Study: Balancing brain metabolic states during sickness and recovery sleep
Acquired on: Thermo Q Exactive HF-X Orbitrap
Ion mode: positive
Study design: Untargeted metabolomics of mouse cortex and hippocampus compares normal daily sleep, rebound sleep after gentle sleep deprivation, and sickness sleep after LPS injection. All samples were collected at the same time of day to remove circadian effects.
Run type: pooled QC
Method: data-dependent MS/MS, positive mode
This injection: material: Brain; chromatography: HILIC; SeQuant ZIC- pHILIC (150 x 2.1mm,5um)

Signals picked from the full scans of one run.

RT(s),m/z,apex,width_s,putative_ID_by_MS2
197,128.1069,9.9e6,10,C7H14NO+
198,124.0869,1.1e7,12,
207,114.0913,1.0e7,14,
215,124.0869,9.1e6,11,
217,152.1280,9.0e6,40,C6H18NO3+
227,124.0869,9.7e6,15,
228,114.0913,9.6e6,10,
238,136.0617,5.1e7,6,C5H6N5+
240,128.1069,1.0e7,22,C7H14NO+
243,124.0869,1.1e7,7,
243,114.0913,1.0e7,19,
244,268.1036,3.7e8,16,C10H14N5O4+
244,212.0949,4.7e7,77,
246,136.0617,7.1e7,10,C5H6N5+
247,114.0661,1.2e7,13,
247,114.0913,9.3e6,9,
249,124.0869,1.1e7,8,
252,114.0661,4.0e7,7,
255,136.0617,3.5e7,3,C5H6N5+
255,124.0868,1.0e7,13,
256,128.1069,1.0e7,10,C7H14NO+
257,128.1068,9.4e6,7,C7H14NO+
259,114.0661,6.1e7,11,
259,136.0616,2.2e7,7,C5H6N5+
261,114.0661,5.8e7,9,
264,137.0807,1.4e7,5,C5H13O4+
269,128.1070,9.3e6,6,C7H14NO+
270,124.0869,1.0e7,8,
271,119.0702,1.4e7,5,C5H11O3+
271,101.0596,1.3e7,8,
277,101.0596,1.8e7,9,C5H9O2+
277,83.0490,8.7e6,3,C5H7O+
277,137.0808,1.1e8,15,C5H13O4+
277,154.1073,3.0e7,11,
277,119.0702,1.9e7,12,
280,326.1975,1.9e7,22,
280,281.1398,8.2e6,21,
281,101.0596,1.6e7,7,C5H9O2+
282,124.0869,9.6e6,7,
283,137.0809,6.3e7,5,C5H13O4+
